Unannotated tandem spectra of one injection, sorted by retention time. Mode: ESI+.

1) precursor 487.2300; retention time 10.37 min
mass	rel. int. [%]
102.089	1
131.070	5
133.086	3
142.938	5
184.075	3
407.274	3
427.248	2
471.266	3
481.686	4
487.230	100

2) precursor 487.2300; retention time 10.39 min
mass	rel. int. [%]
59.050	12
132.080	17
133.063	6
142.939	100
272.176	5
276.197	5
319.219	11
407.268	17
408.272	15
487.229	64

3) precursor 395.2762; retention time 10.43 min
mass	rel. int. [%]
80.057	76
95.049	28
107.087	100
210.017	69
235.077	28

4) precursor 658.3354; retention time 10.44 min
mass	rel. int. [%]
73.063	16
131.070	38
133.085	30
221.137	44
269.100	11
275.149	23
515.208	3
552.932	13
640.320	13
658.337	100

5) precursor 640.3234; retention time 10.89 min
mass	rel. int. [%]
57.071	17
139.036	100
221.082	7
305.168	13
371.410	12
561.257	4
578.893	14
583.280	3
640.325	18

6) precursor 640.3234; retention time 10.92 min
mass	rel. int. [%]
133.083	13
135.098	15
139.034	6
140.041	4
197.135	2
270.268	6
284.211	8
301.272	9
412.212	4
640.324	100

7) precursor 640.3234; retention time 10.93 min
mass	rel. int. [%]
73.026	42
89.057	27
135.039	93
139.034	100
140.042	18
213.011	20
214.916	30
611.305	25
622.310	32
640.318	52

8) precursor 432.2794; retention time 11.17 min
mass	rel. int. [%]
89.062	30
119.086	12
235.014	15
299.032	9
321.139	7
327.155	16
351.166	2
352.170	4
353.178	100

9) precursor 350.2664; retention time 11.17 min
mass	rel. int. [%]
88.049	69
95.087	100
121.102	60
147.119	79
151.097	52
235.151	77
273.238	78
287.204	46
306.218	65
333.242	63

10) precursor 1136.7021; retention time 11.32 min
mass	rel. int. [%]
327.203	2
444.252	2
610.381	2
693.381	2
778.444	11
906.515	3
975.591	2
1019.590	3
1064.047	2
1136.705	100

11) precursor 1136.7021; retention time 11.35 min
mass	rel. int. [%]
325.146	3
480.281	5
529.359	2
608.340	2
658.351	1
778.438	2
906.498	4
1019.589	3
1020.591	2
1136.699	100

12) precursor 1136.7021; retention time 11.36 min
mass	rel. int. [%]
240.133	1
427.225	1
657.425	2
762.424	2
778.438	4
795.464	1
896.336	2
1019.581	2
1036.174	3
1136.702	100

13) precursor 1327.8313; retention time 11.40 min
mass	rel. int. [%]
254.814	1
1029.379	2
1184.849	2
1282.672	1
1297.792	1
1327.828	100

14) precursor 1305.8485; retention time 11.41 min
mass	rel. int. [%]
850.479	15
961.606	10
963.608	7
1066.655	11
1067.655	8
1090.655	8
1188.734	100
1189.736	63
1190.740	24
1305.850	87

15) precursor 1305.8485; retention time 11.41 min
mass	rel. int. [%]
211.143	32
296.195	100
424.255	32
427.230	39
450.332	35
535.384	51
552.311	42
637.365	95
722.418	90
723.421	38

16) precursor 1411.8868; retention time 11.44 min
mass	rel. int. [%]
1408.103	1
1411.883	100

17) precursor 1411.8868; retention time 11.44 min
mass	rel. int. [%]
551.347	8
849.786	3
855.518	3
1096.227	4
1185.139	2
1342.006	2
1411.886	100

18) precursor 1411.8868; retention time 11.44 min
mass	rel. int. [%]
390.274	2
472.187	4
535.302	6
828.505	3
855.518	5
859.487	3
893.508	7
968.575	6
1402.835	4
1411.887	100

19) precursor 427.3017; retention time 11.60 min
mass	rel. int. [%]
79.000	22
107.453	16
168.110	100
168.146	3

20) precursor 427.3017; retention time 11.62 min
mass	rel. int. [%]
232.182	3
315.153	1
325.145	3
363.170	2
374.235	5
427.302	100

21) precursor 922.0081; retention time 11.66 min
mass	rel. int. [%]
618.245	4
835.943	11
865.961	6
913.241	3
922.009	100

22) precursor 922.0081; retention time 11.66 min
mass	rel. int. [%]
298.306	12
298.370	1
439.257	8
479.776	2
678.506	1
789.987	9
922.009	100

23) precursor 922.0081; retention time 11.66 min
mass	rel. int. [%]
89.059	17
131.059	26
238.961	14
342.918	56
563.960	23
675.982	17
677.971	21
789.982	55
790.994	23
922.013	100

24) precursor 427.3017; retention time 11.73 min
mass	rel. int. [%]
104.045	13
113.059	13
113.105	8
183.172	21
184.982	10
294.894	16
304.185	22
412.432	9
427.307	100

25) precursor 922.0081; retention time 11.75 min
mass	rel. int. [%]
291.937	9
481.798	17
481.894	1
769.974	3
773.367	12
865.957	5
922.007	100

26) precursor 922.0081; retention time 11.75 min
mass	rel. int. [%]
97.099	30
133.087	16
565.973	3
664.616	5
677.969	15
738.351	9
775.440	9
789.984	15
878.519	4
922.007	100

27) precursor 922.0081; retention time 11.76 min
mass	rel. int. [%]
65.020	61
90.015	21
229.919	22
299.925	27
432.927	30
677.978	30
678.972	21
789.984	53
871.480	22
922.005	100

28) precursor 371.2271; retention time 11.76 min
mass	rel. int. [%]
89.058	99
191.835	14
286.194	19
325.836	100
325.890	5

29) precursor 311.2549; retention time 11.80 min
mass	rel. int. [%]
57.069	21
59.068	30
92.057	25
100.115	21
145.101	56
149.108	21
169.100	100
183.116	74
200.081	21
211.151	32

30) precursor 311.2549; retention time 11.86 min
mass	rel. int. [%]
58.065	68
81.071	100
81.097	3
127.051	49
148.087	31
166.082	21
171.215	6
205.102	24
309.089	14

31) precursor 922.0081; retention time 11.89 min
mass	rel. int. [%]
89.061	5
904.742	2
922.006	100

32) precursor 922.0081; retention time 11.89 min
mass	rel. int. [%]
226.959	13
229.920	59
433.941	41
474.568	14
525.958	10
543.965	30
553.093	11
657.961	45
789.984	100
922.013	77

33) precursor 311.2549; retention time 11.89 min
mass	rel. int. [%]
73.028	11
131.087	14
148.082	13
163.110	15
184.118	25
185.129	16
225.160	20
239.150	17
267.209	41
311.255	100

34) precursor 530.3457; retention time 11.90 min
mass	rel. int. [%]
117.093	53
125.095	21
127.074	59
133.086	42
133.099	40
149.095	56
222.137	50
317.140	21
337.178	100
512.745	25

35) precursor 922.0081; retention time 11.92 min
mass	rel. int. [%]
347.953	11
922.018	100

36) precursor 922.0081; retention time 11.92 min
mass	rel. int. [%]
89.059	23
236.960	10
283.172	6
344.354	4
453.945	5
472.946	8
677.984	13
791.007	10
792.459	8
922.016	100

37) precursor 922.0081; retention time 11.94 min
mass	rel. int. [%]
677.972	5
922.004	100

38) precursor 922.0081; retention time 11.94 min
mass	rel. int. [%]
90.063	3
437.198	7
453.947	4
488.087	5
884.968	12
922.006	100

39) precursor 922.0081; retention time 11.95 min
mass	rel. int. [%]
197.959	22
199.002	26
212.920	13
232.920	13
565.962	14
677.973	18
678.980	13
789.986	37
790.987	13
922.008	100

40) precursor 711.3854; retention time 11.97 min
mass	rel. int. [%]
172.140	4
226.213	6
443.281	1
457.245	3
577.289	6
705.942	3
711.385	100

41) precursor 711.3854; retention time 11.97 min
mass	rel. int. [%]
72.079	100
89.058	64
187.000	2
313.145	22
349.197	22
395.185	10
420.209	40
533.372	3
578.383	32

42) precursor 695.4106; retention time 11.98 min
mass	rel. int. [%]
89.059	8
226.216	4
266.171	4
378.178	6
511.293	16
569.353	14
581.309	12
587.408	6
679.407	5
695.413	100

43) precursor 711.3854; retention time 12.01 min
mass	rel. int. [%]
89.061	4
174.127	7
514.680	5
539.304	1
693.385	3
711.387	100

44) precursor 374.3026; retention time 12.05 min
mass	rel. int. [%]
90.976	35
149.023	35
183.957	28
240.883	19
251.134	15
334.174	49
334.212	4
339.806	41
339.827	7
374.303	100

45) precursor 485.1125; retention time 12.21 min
mass	rel. int. [%]
59.047	17
124.077	34
133.086	6
199.073	19
199.124	23
270.280	13
309.132	20
438.855	35
445.167	15
485.112	100

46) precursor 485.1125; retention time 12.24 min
mass	rel. int. [%]
89.060	40
359.217	4
446.152	12
469.126	19
485.109	100

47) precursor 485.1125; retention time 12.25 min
mass	rel. int. [%]
86.909	20
133.086	79
247.039	100
270.281	18
292.142	12
295.813	57
313.146	15
388.168	32
407.276	13
426.761	28

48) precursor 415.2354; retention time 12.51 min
mass	rel. int. [%]
105.067	2
119.085	13
295.194	100
296.196	13
297.200	2
339.219	4
359.288	3
369.235	7
375.245	4
415.236	7

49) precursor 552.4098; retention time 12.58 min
mass	rel. int. [%]
57.071	7
73.030	2
89.060	2
171.139	100
172.143	10
215.163	2
552.411	13

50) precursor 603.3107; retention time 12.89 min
mass	rel. int. [%]
60.056	11
87.043	17
89.061	4
176.136	6
207.102	5
263.166	13
398.980	3
603.314	100

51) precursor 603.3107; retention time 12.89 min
mass	rel. int. [%]
81.070	11
163.076	20
177.131	20
178.128	26
237.068	6
303.027	13
449.107	12
483.367	20
484.363	7
603.318	100

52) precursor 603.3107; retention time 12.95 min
mass	rel. int. [%]
89.059	7
133.074	4
207.100	7
209.104	4
244.150	9
263.164	17
474.288	2
529.317	5
547.843	3
603.312	100

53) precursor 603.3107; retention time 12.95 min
mass	rel. int. [%]
58.064	11
89.058	14
117.089	8
177.126	28
377.144	6
390.941	23
483.367	23
484.358	8
523.356	19
603.312	100

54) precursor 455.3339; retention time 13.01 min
mass	rel. int. [%]
64.015	8
89.058	10
119.086	11
133.083	17
177.110	39
187.035	12
266.164	7
377.211	5
443.980	3
455.332	100

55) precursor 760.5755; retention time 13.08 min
mass	rel. int. [%]
85.102	68
89.061	86
133.087	100
179.130	48
285.278	55
329.305	42
435.370	22
743.554	35
744.554	43
760.585	99

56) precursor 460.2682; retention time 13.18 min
mass	rel. int. [%]
69.032	69
83.048	28
85.101	40
89.058	84
105.034	43
107.087	20
119.087	100
135.080	38
310.141	15
314.945	24

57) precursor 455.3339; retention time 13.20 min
mass	rel. int. [%]
83.009	23
119.085	28
192.092	47
455.334	100

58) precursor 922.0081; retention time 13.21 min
mass	rel. int. [%]
791.900	8
915.483	5
922.007	100

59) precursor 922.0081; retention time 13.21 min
mass	rel. int. [%]
89.061	24
321.926	15
433.940	4
535.322	14
678.945	9
790.000	4
790.981	8
922.012	100

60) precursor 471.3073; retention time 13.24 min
mass	rel. int. [%]
371.127	57
380.148	67
471.305	100

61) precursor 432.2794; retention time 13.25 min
mass	rel. int. [%]
71.084	9
79.052	100
158.110	4
279.139	37

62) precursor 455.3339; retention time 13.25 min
mass	rel. int. [%]
100.111	7
142.941	6
147.100	33
290.135	7
295.198	26
295.263	1
327.155	8
394.773	14
455.337	100

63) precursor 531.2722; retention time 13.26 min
mass	rel. int. [%]
117.068	4
119.086	100
120.088	13
133.066	14
139.038	3
235.147	3

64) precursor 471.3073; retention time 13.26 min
mass	rel. int. [%]
103.039	50
177.115	100
195.100	29
215.031	24
228.129	44
382.313	15
406.731	9
428.134	18
453.300	22
471.307	41

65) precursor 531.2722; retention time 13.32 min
mass	rel. int. [%]
57.071	6
77.040	12
105.071	9
107.086	10
117.072	3
119.086	100
131.007	8
135.082	6
207.125	6
216.110	6

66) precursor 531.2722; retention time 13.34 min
mass	rel. int. [%]
99.043	26
119.084	100
120.088	50
133.064	40
133.085	10
307.117	14
309.127	18
379.188	11
517.282	12
531.271	12

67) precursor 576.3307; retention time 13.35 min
mass	rel. int. [%]
102.065	60
103.037	39
119.083	94
134.087	39
177.108	71
195.118	100
322.213	71
328.236	40
411.177	41
561.296	42

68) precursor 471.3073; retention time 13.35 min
mass	rel. int. [%]
133.082	42
171.064	70
231.113	6
303.124	100
303.977	45
307.107	44
404.189	32

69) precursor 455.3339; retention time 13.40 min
mass	rel. int. [%]
89.058	37
239.234	17
399.195	3
437.067	9
438.818	3
455.335	100

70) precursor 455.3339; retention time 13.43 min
mass	rel. int. [%]
89.059	3
90.055	5
101.058	11
169.085	5
228.194	11
315.152	5
351.286	4
455.335	100

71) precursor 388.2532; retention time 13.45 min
mass	rel. int. [%]
58.065	100
261.169	43

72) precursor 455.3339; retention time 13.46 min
mass	rel. int. [%]
59.049	19
170.013	35
207.100	14
267.932	26
358.124	29
455.336	100

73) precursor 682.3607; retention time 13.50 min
mass	rel. int. [%]
177.109	10
256.162	16
581.255	8
582.244	17
612.993	8
637.300	54
638.306	35
639.304	9
664.662	8
682.358	100

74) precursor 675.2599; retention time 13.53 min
mass	rel. int. [%]
72.091	3
89.058	3
139.114	1
466.299	2
558.840	9
560.590	1
582.689	2
637.308	7
637.360	1
675.262	100

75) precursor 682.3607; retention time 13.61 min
mass	rel. int. [%]
87.043	42
126.136	26
240.198	15
257.248	10
581.246	25
591.377	19
637.309	41
638.307	42
664.252	6
682.363	100

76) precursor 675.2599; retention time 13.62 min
mass	rel. int. [%]
70.066	100
112.087	95
163.115	47
289.143	18
309.088	33
334.238	39
389.276	67
591.421	21
658.321	59
669.293	18

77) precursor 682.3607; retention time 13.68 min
mass	rel. int. [%]
57.072	92
89.058	26
133.087	100
275.108	66
393.085	35
454.300	24
503.313	28
525.179	69
581.255	30
653.287	24

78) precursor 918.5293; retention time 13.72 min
mass	rel. int. [%]
313.313	11
317.208	11
419.087	4
665.275	8
804.284	18
820.536	20
918.528	100

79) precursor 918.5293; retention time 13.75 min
mass	rel. int. [%]
89.059	8
309.186	19
493.367	6
761.724	24
906.048	5
918.529	100

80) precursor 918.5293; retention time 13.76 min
mass	rel. int. [%]
87.044	12
131.070	12
133.091	44
177.108	3
270.196	8
295.191	6
432.169	9
708.518	27
782.531	5
918.529	100

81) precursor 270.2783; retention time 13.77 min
mass	rel. int. [%]
69.070	95
90.035	100
153.075	59
157.053	20

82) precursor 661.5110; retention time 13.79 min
mass	rel. int. [%]
90.063	30
317.210	7
403.289	6
414.865	6
415.247	13
661.519	100

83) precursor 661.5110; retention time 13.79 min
mass	rel. int. [%]
73.027	42
136.041	17
271.206	32
390.283	46
403.296	100
404.302	52
487.182	22
661.510	96

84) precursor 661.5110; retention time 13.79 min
mass	rel. int. [%]
57.070	25
133.087	100
149.134	19
173.081	48
279.123	5
282.279	41
403.284	52

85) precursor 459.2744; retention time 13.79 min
mass	rel. int. [%]
85.030	8
112.990	10
113.024	4
119.086	53
135.080	100
136.083	19
277.094	3

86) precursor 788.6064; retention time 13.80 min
mass	rel. int. [%]
89.061	100
97.099	52
101.095	17
113.131	35
117.090	33
118.094	50
133.086	48
145.121	48
184.072	39
692.472	16

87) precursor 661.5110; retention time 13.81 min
mass	rel. int. [%]
124.082	15
221.137	17
335.211	23
403.292	8
522.247	14
524.465	12
567.299	6
574.021	7
653.465	10
661.513	100

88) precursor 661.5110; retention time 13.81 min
mass	rel. int. [%]
69.072	9
87.046	6
89.059	30
115.075	17
135.054	10
151.097	6
226.116	9
403.292	100
404.298	13
661.515	39

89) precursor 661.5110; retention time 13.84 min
mass	rel. int. [%]
128.076	32
133.084	31
187.096	24
403.295	33
602.938	8
643.908	10
661.512	100

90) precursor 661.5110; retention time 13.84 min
mass	rel. int. [%]
71.085	9
89.062	66
187.147	4
261.122	83
403.290	100
404.298	67
409.087	10
605.274	15

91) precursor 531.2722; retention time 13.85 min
mass	rel. int. [%]
89.061	46
119.086	100
133.066	14
175.099	15
209.117	21
235.115	19
336.139	9

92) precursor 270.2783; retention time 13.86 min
mass	rel. int. [%]
58.065	13
82.072	22
84.079	7
129.056	9
150.099	9
173.107	5
226.253	12
228.144	10
270.276	100

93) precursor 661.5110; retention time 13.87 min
mass	rel. int. [%]
133.086	19
199.178	7
283.171	5
403.288	5
491.069	20
514.056	6
601.937	15
661.510	100

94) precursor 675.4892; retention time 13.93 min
mass	rel. int. [%]
343.197	2
352.948	3
380.243	8
389.282	7
643.451	7
653.396	2
675.491	100

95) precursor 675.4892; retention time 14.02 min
mass	rel. int. [%]
136.037	61
175.130	40
290.886	20
389.276	78
390.282	38
391.272	8
403.290	22
659.146	6
675.492	100

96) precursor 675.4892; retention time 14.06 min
mass	rel. int. [%]
86.103	9
177.067	3
221.138	15
350.964	3
389.281	3
474.344	6
675.495	100

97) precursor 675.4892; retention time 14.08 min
mass	rel. int. [%]
83.086	6
95.087	41
136.038	12
169.123	9
318.271	11
389.279	100
390.165	13
390.281	43
391.279	7
675.490	87

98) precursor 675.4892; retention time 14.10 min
mass	rel. int. [%]
83.086	2
309.192	1
389.273	2
395.256	13
461.305	10
541.768	2
624.437	3
658.478	8
675.492	100

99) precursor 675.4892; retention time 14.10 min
mass	rel. int. [%]
59.049	92
89.061	61
107.083	26
133.089	42
136.037	85
389.279	100
390.278	46
472.727	33
658.456	31
675.492	37

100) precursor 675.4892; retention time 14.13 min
mass	rel. int. [%]
87.043	17
117.090	12
257.231	10
265.164	5
364.258	11
381.247	7
483.354	1
568.841	8
660.397	4
675.493	100

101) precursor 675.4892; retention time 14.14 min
mass	rel. int. [%]
59.049	6
136.038	13
173.135	7
270.276	6
271.209	11
389.275	100
390.278	17
435.318	7
670.626	10
675.490	28

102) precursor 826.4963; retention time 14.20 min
mass	rel. int. [%]
117.091	9
158.205	12
329.242	7
341.308	9
414.180	10
440.191	9
470.175	4
623.488	5
691.358	4
826.503	100

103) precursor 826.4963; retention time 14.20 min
mass	rel. int. [%]
88.996	14
133.086	10
329.241	57
330.243	19
414.179	20
429.207	15
440.200	42
512.216	20
754.472	9
826.502	100

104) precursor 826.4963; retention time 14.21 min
mass	rel. int. [%]
62.982	17
88.998	66
103.011	16
329.243	100
330.244	42
332.258	18
412.163	20
414.187	56
415.179	28
441.195	21

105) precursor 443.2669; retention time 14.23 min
mass	rel. int. [%]
62.980	3
71.087	6
323.225	100
324.226	26
367.250	4
379.253	6
397.261	7
398.265	3
403.278	3
443.267	16

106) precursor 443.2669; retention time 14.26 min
mass	rel. int. [%]
56.966	100
83.018	69
95.018	65
96.088	61
104.999	66
111.048	80
123.046	76
151.079	63
165.096	62
323.224	81

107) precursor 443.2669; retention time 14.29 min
mass	rel. int. [%]
59.048	5
89.060	8
207.043	5
220.974	7
227.128	10
323.226	100
324.230	12
325.224	6
387.119	8
443.265	11

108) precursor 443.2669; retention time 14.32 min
mass	rel. int. [%]
84.962	19
112.988	22
175.015	8
176.108	5
178.143	22
235.172	10
261.988	5
323.226	100
324.228	21
389.220	9

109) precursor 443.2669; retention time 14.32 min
mass	rel. int. [%]
68.966	74
97.966	32
98.985	100
131.002	95
169.002	80
192.112	48
222.161	54
262.134	36
284.102	58
324.226	32

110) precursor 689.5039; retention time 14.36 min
mass	rel. int. [%]
254.210	4
309.192	2
333.152	2
403.292	14
487.781	2
549.482	3
550.498	1
575.502	2
689.507	100

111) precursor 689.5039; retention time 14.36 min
mass	rel. int. [%]
71.085	3
89.061	3
139.037	9
249.184	5
400.981	4
403.226	5
403.294	100
404.294	17
405.296	16
689.511	56

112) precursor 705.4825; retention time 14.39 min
mass	rel. int. [%]
73.065	2
111.115	9
174.129	6
321.242	16
353.078	4
638.997	7
663.451	2
697.479	12
705.481	100

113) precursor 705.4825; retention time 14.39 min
mass	rel. int. [%]
175.095	29
313.103	30
314.852	29
411.827	43
495.265	12
705.480	100

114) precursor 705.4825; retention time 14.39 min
mass	rel. int. [%]
407.928	73
537.289	19
559.344	100
663.033	32

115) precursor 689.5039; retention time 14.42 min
mass	rel. int. [%]
210.119	2
252.183	2
403.296	16
404.288	2
609.115	2
686.013	1
689.510	100

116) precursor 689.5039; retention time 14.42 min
mass	rel. int. [%]
69.070	4
134.088	2
365.170	7
389.270	3
403.294	100
404.296	25
689.508	46

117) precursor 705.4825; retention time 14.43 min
mass	rel. int. [%]
133.088	5
219.151	32
227.830	2
350.232	9
444.452	14
451.301	19
645.687	6
690.123	6
691.451	17
705.482	100

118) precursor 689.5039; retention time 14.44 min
mass	rel. int. [%]
133.083	3
178.113	1
279.144	3
403.293	3
689.505	100

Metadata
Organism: Tolypocladium inflatum
MS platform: 6545 Q-TOF LC/MS
Preparation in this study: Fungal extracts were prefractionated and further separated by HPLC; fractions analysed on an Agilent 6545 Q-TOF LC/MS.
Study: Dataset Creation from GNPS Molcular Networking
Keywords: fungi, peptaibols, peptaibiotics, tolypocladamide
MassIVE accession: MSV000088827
